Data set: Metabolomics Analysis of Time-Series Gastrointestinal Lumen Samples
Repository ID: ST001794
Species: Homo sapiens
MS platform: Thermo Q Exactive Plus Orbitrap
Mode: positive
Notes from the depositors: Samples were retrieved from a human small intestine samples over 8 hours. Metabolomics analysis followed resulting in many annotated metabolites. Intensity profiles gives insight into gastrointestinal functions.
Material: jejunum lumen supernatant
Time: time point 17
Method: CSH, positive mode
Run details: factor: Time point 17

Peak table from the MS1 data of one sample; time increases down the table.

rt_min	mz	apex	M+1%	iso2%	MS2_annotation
0.60	450.3598	1.6e6	-	-
0.60	508.3765	1.4e6	-	-
0.60	1348.9549	1.4e6	87	-
0.60	449.3392	1.1e6	-	-
0.60	224.9055	9.5e5	14	-
0.60	918.6120	8.7e5	82	-
0.61	304.1773	1.5e6	-	-
0.61	192.1390	9.7e5	-	-	C12H18NO+
0.62	342.2652	4.7e6	22	-	CAR 12:1, C19H35NO4 [M+H]+
0.64	450.3230	3.3e8	30	5	C26H44NO5+
0.64	899.6396	5.6e7	58	18	C52H87N2O10+
0.64	921.6214	5.4e7	57	17	C52H86N2NaO10+
0.64	414.2894	1.2e6	-	-
0.64	916.6656	2.7e6	53	-	C52H90N3O10+
0.64	937.5884	1.6e6	58	24
0.64	944.6974	8.4e5	72	-
0.64	551.4441	8.3e5	30	-
0.65	158.1545	1.1e7	10	-
0.65	225.1970	3.0e6	17	-	C13H24N2O [M+H]+
0.65	484.3650	1.9e6	29	-	C27H50NO6+
0.65	943.6040	8.5e5	58	-
0.66	386.2916	3.8e6	20	-	CAR 14:1;O, C21H39NO5 [M+H]+
0.66	130.1596	1.2e6	-	-	C8H20N+
0.67	392.2806	1.7e6	29	-
0.68	368.2810	5.0e6	24	3	CAR 14:2, C21H37NO4 [M+H]+
0.69	356.2810	5.4e6	23	3	CAR 13:1, C20H37NO4 [M+H]+
0.69	274.2752	1.6e6	19	-
0.71	344.2808	3.4e6	19	-
0.71	484.3652	2.1e6	30	5	C27H50NO6+
0.71	382.2966	1.9e6	24	-	C22H40NO4+
0.73	341.2812	5.1e7	21	2
0.73	428.3863	2.6e6	27	-	C24H50N3O3+
0.73	442.4020	2.0e6	25	-
0.73	363.2633	9.2e5	19	-
0.76	370.2965	1.2e7	21	-	CAR 14:1, C21H39NO4 [M+H]+
0.76	358.2965	1.0e7	21	-	CAR 13:0, C20H39NO4 [M+H]+
0.76	542.3263	9.8e6	31	-	LPC 20:5, C28H48NO7P [M+H]+
0.76	412.3073	2.3e6	24	-
0.76	416.3174	2.2e6	-	-	C26H42NO3+
0.76	214.2532	2.2e6	-	-
0.76	394.2967	2.2e6	24	-
0.76	434.3281	1.6e6	-	-
0.76	272.2594	1.0e6	-	-
0.76	518.3261	4.3e6	33	6	LPC 18:3, C26H48NO7P [M+H]+
0.76	468.3103	2.0e6	-	-	LPC 14:0, C22H46NO7P [M+H]+
0.76	230.2488	8.8e5	-	-
0.76	360.3127	8.2e5	-	-
0.85	370.2967	2.4e6	22	3	CAR 14:1, C21H39NO4 [M+H]+
0.87	542.3264	2.1e6	33	6	LPC 20:5, C28H48NO7P [M+H]+
0.91	518.3262	3.5e6	29	6	LPC 18:3, C26H48NO7P [M+H]+
0.93	468.3104	5.3e6	25	4	LPC 14:0, C22H46NO7P [M+H]+
0.96	130.1597	1.4e6	-	-	C8H20N+
1.03	568.3422	1.3e7	34	7
1.03	304.3011	1.6e6	22	-	C21H38N+
1.05	494.3260	3.1e7	26	5
1.05	308.2572	4.2e6	18	-
1.05	372.3122	1.8e6	25	3
1.05	590.3240	1.0e6	30	-
1.06	286.2752	1.7e7	20	2
1.06	268.2646	8.4e6	19	2	C17H34NO+
1.06	516.3082	2.9e6	24	-
1.06	422.3757	1.5e6	28	6	C25H48N3O2+
1.07	141.0010	3.8e6	-	-
1.07	696.4190	1.0e6	42	10
1.08	544.3418	4.4e7	31	6	LPC 20:4, C28H50NO7P [M+H]+
1.08	566.3240	4.1e6	30	-
1.09	520.3417	8.3e7	29	6	C26H50NO7P [M+H]+
1.09	130.0828	8.9e5	-	-
1.10	542.3238	6.7e6	30	-	C26H50NO7P [M+Na]+
1.14	358.2025	1.4e6	22	-
1.16	482.3260	8.3e6	25	4
1.17	570.3579	1.1e6	34	8	C30H53NO7P+
1.19	520.3418	4.3e7	29	5	LPC 18:2, C26H50NO7P [M+H]+
1.19	542.3239	3.3e6	28	-	C26H50NO7P [M+Na]+
1.19	398.3280	2.0e6	27	4	CAR 16:1, C23H43NO4 [M+H]+
1.19	466.2946	8.2e5	25	-	LPE 17:1, C22H44NO7P [M+H]+
1.23	130.1596	1.6e6	-	-	C8H20N+
1.26	247.2278	2.9e6	17	-	C14H31O3+
1.26	292.2858	1.7e6	16	-
1.26	264.2545	1.4e6	16	-	C14H34NO3+
1.27	291.2541	9.0e5	17	-	C16H35O4+
1.27	308.2807	8.2e5	19	-
1.28	546.3576	8.0e6	33	6	LPC 20:3, C28H52NO7P [M+H]+
1.29	508.3417	2.0e6	28	6
1.30	466.2946	7.8e6	24	4	LPE 17:1, C22H44NO7P [M+H]+
1.30	141.0009	3.9e6	-	-
1.31	496.3416	1.4e7	27	4	LPC 16:0, C24H50NO7P [M+H]+
1.31	300.2909	1.6e6	19	-
1.31	518.3237	1.0e6	25	-
1.34	424.3436	2.2e6	28	4	C25H46NO4+
1.35	130.1596	1.7e6	10	-	C8H20N+
1.41	586.3119	1.3e6	-	-
1.42	518.3234	3.2e7	27	4
1.42	546.3571	2.7e6	30	-	LPC 20:3, C28H52NO7P [M+H]+
1.42	765.9909	2.5e6	85	-
1.42	534.2976	9.5e5	-	-
1.42	534.3653	8.7e5	-	-
1.43	1013.6587	1.2e7	58	19	C48H100N2NaO14P2+
1.43	1014.1600	3.3e6	25	-
1.43	1261.3232	2.0e6	111	-
1.43	515.3140	1.4e6	-	-
1.43	1018.6367	1.1e6	87	-
1.43	1010.6507	1.0e6	128	-
1.43	496.3415	1.3e9	27	5
1.43	991.6767	4.7e7	54	17	C48H101N2O14P2+
1.43	124.0829	1.4e7	-	-
1.43	124.0858	1.0e7	-	-
1.43	496.1389	4.0e6	26	-
1.43	124.3335	3.6e6	-	-
1.43	124.3365	2.5e6	-	-
1.43	184.0739	1.3e6	-	-
1.43	478.3331	1.2e6	-	-
1.44	496.5435	4.2e6	25	-
1.44	1508.9917	2.2e6	88	37
1.44	493.3032	1.3e6	-	-
1.44	499.4080	1.3e6	-	-
1.44	762.9815	1.1e6	83	-
1.44	1258.3150	8.8e5	114	-
1.45	496.5552	1.8e6	24	-
1.46	522.3571	5.0e7	30	5	C26H53NO7P+
1.46	1017.6930	2.3e6	54	19
1.46	515.8155	1.0e6	-	-
1.48	141.0009	4.3e6	7	-
1.48	454.2946	1.9e6	-	-	LPE 16:0, C21H44NO7P [M+H]+
1.48	544.3398	1.5e6	29	-
1.48	1039.6751	1.2e6	55	-
1.49	130.1595	1.9e6	-	-	C8H20N+
1.56	375.3231	2.8e6	21	3
1.56	332.3324	2.0e6	25	2	C23H42N+
1.60	522.3574	1.1e8	29	5	LPC 18:1, C26H52NO7P [M+H]+
1.60	544.3394	1.1e7	28	5
1.60	1065.6908	1.3e6	66	22	C52H104N2NaO14P2+
1.60	130.5868	1.1e6	-	-
1.60	612.3271	9.5e5	28	-
1.61	400.3444	2.4e6	25	-	C23H46NO4+
1.61	130.1596	1.8e6	-	-	C8H20N+
1.62	141.0009	3.7e6	-	-
1.62	546.4020	1.1e6	32	-
1.63	326.2702	7.7e6	22	2	C19H36NO3+
1.63	354.3016	6.2e6	25	-
1.63	419.2782	1.8e6	25	-
1.63	440.3750	1.5e6	26	-
1.63	484.4015	1.1e6	34	-
1.64	370.2966	4.8e7	23	3	C21H40NO4+
1.64	414.3229	3.9e7	25	4	C23H44NO5+
1.64	398.3280	1.9e7	26	2
1.64	458.3493	1.5e7	29	5
1.64	442.3543	8.2e6	29	4	C25H48NO5+
1.64	331.2256	4.4e6	20	-
1.64	397.2962	4.2e6	24	2	C23H41O5+
1.64	502.3757	3.9e6	33	6
1.64	480.3103	2.9e6	25	6	C25H47KNO5+
1.64	375.2519	2.8e6	21	2
1.64	486.3808	2.2e6	30	6	C27H52NO6+
1.64	227.1286	1.9e6	13	-
1.64	353.2700	1.1e6	25	-
1.66	526.3160	9.9e5	29	-
1.69	375.3231	2.6e6	22	-
1.70	325.2362	9.7e5	22	-
1.78	426.3594	7.8e6	28	5	CAR 18:1, C25H47NO4 [M+H]+
1.78	548.3735	9.0e5	31	4
1.79	130.1598	1.9e6	-	-	C8H20N+
1.81	510.3575	6.4e7	28	5
1.81	532.3395	6.4e6	29	5
1.81	130.1596	2.1e6	-	-	C8H20N+
1.87	384.3123	1.1e6	25	-	C22H42NO4+
2.04	130.1598	2.1e6	-	-	C8H20N+
2.05	141.0010	4.1e6	-	-
2.10	130.1597	2.2e6	-	-	C8H20N+
2.11	377.2677	2.9e6	26	4
2.14	130.1596	2.4e6	-	-	C8H20N+
2.14	401.2679	1.2e6	28	-
2.23	524.3731	1.7e8	29	6
2.23	546.3551	2.0e7	30	5
2.23	1069.7222	3.0e6	57	17	C52H108N2NaO14P2+
2.23	131.0907	1.9e6	-	-
2.23	131.0938	1.3e6	-	-
2.23	614.3429	1.2e6	35	5
2.23	562.3294	9.2e5	35	7
2.29	482.3260	5.0e6	25	4
2.32	130.1597	2.1e6	-	-	C8H20N+
2.38	650.4420	1.3e6	40	10
2.39	550.3891	8.6e5	34	9	LPC 20:1, C28H56NO7P [M+H]+
2.52	130.1598	2.4e6	-	-	C8H20N+
2.53	353.2676	3.9e6	20	2
2.54	714.6087	1.0e6	42	10
2.55	691.5323	1.2e6	42	13
2.58	141.0010	4.3e6	-	-
2.58	373.2128	8.7e5	29	-
2.69	353.2677	3.4e6	21	-
2.69	679.4209	1.1e6	34	9
2.73	379.2832	5.6e6	23	3
2.73	357.3012	1.8e6	24	-	MG 18:1, C21H40O4 [M+H]+
2.74	743.5637	5.2e6	45	12
2.74	742.5668	1.2e6	-	-
2.86	379.2833	1.2e7	22	3
2.86	743.5637	3.1e6	44	11
2.86	447.2710	1.5e6	27	-
2.86	765.5460	1.2e6	46	-
2.86	357.3013	9.3e5	26	-	MG 18:1, C21H40O4 [M+H]+
2.86	493.3267	8.3e5	31	-
2.87	374.3279	9.2e5	19	-
2.91	431.3858	1.1e7	26	4	C24H51N2O4+
2.91	228.1968	3.8e6	13	-	C13H26NO2+
2.91	408.3100	3.2e6	22	3
2.91	226.1811	1.7e6	13	-	C13H24NO2+
2.91	473.4332	1.6e6	31	5
2.91	487.4488	1.1e6	32	-
2.91	430.3656	1.1e6	37	-
2.91	270.2438	1.0e6	16	-	C16H32NO2+
2.91	250.1788	9.9e5	18	-
2.98	1141.1895	1.2e6	142	-
2.98	367.2833	1.2e6	22	-
3.03	226.9523	8.4e5	-	-
3.04	250.1788	1.0e6	-	-
3.05	431.3858	1.1e7	28	4
3.05	228.1968	4.1e6	13	-
3.05	408.3099	3.5e6	24	5
3.05	244.1917	1.7e6	13	-	C13H26NO3+
3.05	473.4331	1.5e6	32	-
3.05	226.1811	1.2e6	11	-	C13H24NO2+
3.05	487.4487	1.1e6	36	-
3.06	214.1000	9.3e5	11	-
3.07	367.2833	3.3e7	22	3
3.07	345.3013	1.2e7	21	3
3.07	362.3279	5.4e6	23	3	C20H44NO4+
3.07	714.6086	4.1e6	46	10
3.07	327.2906	4.0e6	21	-	C20H39O3+
3.07	711.5775	3.5e6	47	8
3.07	719.5636	3.2e6	46	12
3.07	741.5457	2.4e6	43	12
3.07	713.6120	8.7e5	-	-
3.08	435.2710	1.4e6	24	-
3.08	742.6398	1.3e6	49	13
3.12	1133.1917	9.4e5	131	-
3.15	214.1026	8.7e5	-	-
3.16	186.0588	3.3e6	8	-
3.16	226.9523	9.7e5	-	-
3.18	436.3438	3.6e6	28	5
3.18	149.0239	1.9e6	-	-	C8H5O3+
3.19	489.2817	3.8e6	27	6
3.19	284.2959	2.0e6	17	-
3.19	140.0686	9.4e5	-	-
3.20	381.3013	4.2e7	25	3	C23H41O4+
3.20	474.3151	1.3e6	-	-
3.20	483.2649	8.1e5	31	-
3.21	421.2937	3.1e8	26	4
3.21	339.2907	3.5e7	23	3	C21H39O3+
3.21	819.5992	1.7e7	50	14
3.21	399.3119	1.3e7	24	4	C23H43O5+
3.21	437.2679	6.5e6	28	10
3.21	479.2529	2.6e6	26	34
3.21	845.5965	2.6e6	49	26
3.21	1225.8910	1.5e6	75	31
3.21	265.2537	1.1e6	-	-
3.21	214.1015	9.2e5	-	-
3.21	416.3387	2.9e8	26	4	C23H46NO5+
3.22	149.0239	3.6e6	-	-
3.23	444.3699	7.5e6	25	4
3.23	486.4170	1.1e6	22	-
3.24	500.4327	1.2e6	33	-
3.29	149.0239	5.5e6	-	-	C8H5O3+
3.29	140.0687	9.7e5	-	-
3.29	489.2820	9.4e5	25	-
3.29	236.1685	8.8e5	11	-
3.30	327.2283	2.5e6	22	-
3.30	379.3197	1.2e6	-	-
3.30	236.0731	1.2e6	10	-
3.31	449.2866	1.4e6	27	-
3.32	214.1025	1.1e6	11	-
3.33	141.0009	4.9e6	7	-
3.37	336.3274	1.5e6	25	-	C22H41NO [M+H]+
3.47	409.3303	3.4e6	22	5
3.49	149.0239	2.2e7	14	1	C8H5O3+
3.49	130.1597	5.1e6	-	-	C8H20N+
3.50	798.5909	1.2e6	-	-
3.51	391.2857	1.6e8	27	4
3.51	436.3437	8.7e7	29	5
3.51	149.0239	3.4e7	9	1	C8H5O3+
3.51	413.2677	3.1e7	27	4
3.51	478.3909	3.0e7	31	6	C29H52NO4+
3.51	492.4065	2.1e7	33	7
3.51	803.5466	1.5e7	55	16
3.51	464.3752	5.5e6	32	6
3.51	435.3234	3.8e6	-	-
3.51	279.1602	3.2e6	15	-
3.51	610.4338	1.9e6	31	-	C34H60NO8+
3.51	422.3279	1.6e6	28	-	C25H44NO4+
3.51	450.3594	1.1e6	28	-
3.51	167.0344	1.1e6	-	-
3.52	429.2418	2.3e6	31	4
3.54	371.3170	3.0e6	24	-	Di(2-ethylhexyl) adipate, C22H42O4 [M+H]+
3.54	416.3749	2.3e6	27	5
3.56	636.4627	3.4e6	35	9	C33H67NO8P+
3.56	360.3273	1.8e6	24	-	C24H42NO+
3.64	368.4264	1.2e6	30	-
3.66	141.0010	4.9e6	-	-
3.73	149.0240	4.6e6	-	-	C8H5O3+
3.75	476.3307	1.6e6	29	-
3.75	546.4092	1.2e6	33	-
3.75	560.4250	1.1e6	30	-
3.75	459.3038	1.0e6	31	-
3.76	338.3430	8.7e7	24	3	C22H44NO+
3.76	360.3250	3.4e7	24	3
3.76	675.6789	2.4e7	48	12	C44H87N2O2+
3.76	149.0239	5.5e6	-	-	C8H5O3+
3.76	697.6609	4.7e6	49	11	C44H86N2NaO2+
3.76	393.2918	1.1e6	12	-
3.76	383.4009	3.1e6	27	3
3.76	382.3806	1.5e6	20	-
3.76	280.2647	8.9e5	17	-
3.79	141.0010	5.0e6	-	-
3.82	413.2679	7.4e6	28	4
3.87	149.0240	1.9e6	-	-	C8H5O3+
3.88	429.2419	9.4e5	26	-
3.90	226.9523	1.3e6	-	-
3.91	419.3173	9.6e5	-	-
3.95	441.2993	9.9e5	27	-
4.02	939.6000	1.3e6	70	22
4.02	955.5740	8.5e5	69	27
4.08	388.3589	1.7e6	31	6	C26H46NO+
4.08	149.0239	1.3e6	-	-	C8H5O3+
4.32	678.5096	2.5e6	33	10	C36H72NO8P [M+H]+
4.32	495.3466	1.4e6	32	-
4.33	214.1027	1.1e6	11	-
4.34	479.3726	2.7e7	29	5
4.34	474.4172	1.6e7	29	6	DG 24:0, C27H52O5 [M+NH4]+
4.34	935.7563	7.8e6	60	21
4.34	502.4484	6.2e6	32	6
4.34	257.2121	4.8e6	16	-	C15H29O3+
4.34	439.3797	4.0e6	34	4	C27H51O4+
4.34	558.5116	1.7e6	41	10
4.34	547.3604	1.5e6	37	4
4.34	544.4958	1.4e6	36	7
4.34	457.3905	1.0e6	25	4
4.35	149.0239	1.7e6	-	-	C8H5O3+
4.35	780.5573	9.5e5	46	16
4.37	149.0239	1.5e6	-	-	C8H5O3+
4.44	754.5414	9.1e5	50	-
4.45	413.2679	4.7e6	-	-
4.50	414.2713	1.2e6	18	-
4.53	730.5412	4.0e6	51	12	C40H77NO8P+
4.59	714.5696	1.1e6	46	12	C44H76NO6+
4.61	756.5571	1.2e7	44	12
4.62	778.5394	1.3e6	45	-	C42H78NO8P [M+Na]+
4.64	780.5573	1.9e7	51	14	PC 36:5, C44H78NO8P [M+H]+
4.64	806.5733	3.3e6	53	-	C46H81NO8P+
4.64	802.5394	2.6e6	59	17	C44H78NNaO8P+
4.71	717.5935	8.9e5	41	11
4.73	782.5728	1.0e7	50	15
4.73	804.5547	1.3e6	52	-
4.74	768.5573	8.5e5	48	13
4.76	149.0239	1.4e6	-	-	C8H5O3+
4.79	141.0010	5.0e6	-	-
4.80	149.0239	1.2e6	-	-	C8H5O3+
4.81	756.5570	1.5e7	45	13
4.81	778.5391	2.1e6	42	-
4.82	703.5777	2.4e6	47	12
4.83	744.5570	3.9e6	45	13	C41H78NO8P [M+H]+
4.88	828.5550	5.8e6	50	15
4.88	896.5431	1.0e6	54	15
4.88	376.3969	1.2e6	28	-
4.91	806.5730	8.0e7	51	18	C46H81NO8P+
4.91	706.5410	5.1e7	42	9	C38H76NO8P [M+H]+
4.91	782.5728	1.2e7	46	12
4.91	770.5727	3.8e6	44	11	C43H80NO8P [M+H]+
4.91	728.5231	3.0e6	43	10
4.91	149.0239	2.2e6	-	-	C8H5O3+
4.91	716.5699	1.9e6	45	10	HexCer 34:1;O3, C40H77NO9 [M+H]+
4.91	738.5520	1.1e6	52	29
4.91	201.6394	8.5e5	-	-
4.93	369.3530	6.6e6	27	4	C27H45+
4.93	214.0858	1.9e6	-	-
4.94	832.5889	3.1e6	53	19	C48H82NO8P [M+H]+
4.97	734.5632	3.4e6	-	-
4.99	754.5389	3.5e6	44	-
4.99	822.5264	9.6e5	42	12
5.01	732.5568	3.2e7	45	-
5.01	141.0009	5.3e6	-	-
5.04	782.5727	1.7e8	49	13
5.04	804.5546	1.8e7	52	-	C44H80NNaO8P+
5.04	872.5428	2.8e6	54	-
5.04	805.0561	2.2e6	29	-
5.04	195.6396	1.8e6	-	-
5.04	1564.1373	1.2e6	88	50
5.04	195.6453	1.2e6	-	-
5.04	1586.1182	1.1e6	124	55
5.04	195.8903	8.6e5	-	-
5.04	793.5623	9.6e5	92	-
5.07	830.5699	1.5e6	58	-
5.09	808.5884	1.7e7	52	14
5.09	848.5418	2.5e6	50	11
5.10	780.5541	2.0e7	46	-	C42H80NNaO8P+
5.10	141.0009	4.9e6	-	-
5.10	781.0553	2.1e6	28	-
5.11	1159.3364	1.7e6	96	-
5.11	769.5633	2.3e6	105	-
5.12	758.5725	6.9e8	47	12	C42H80NO8P [M+H]+
5.12	1516.1370	1.1e7	95	60
5.12	189.6395	7.3e6	12	-
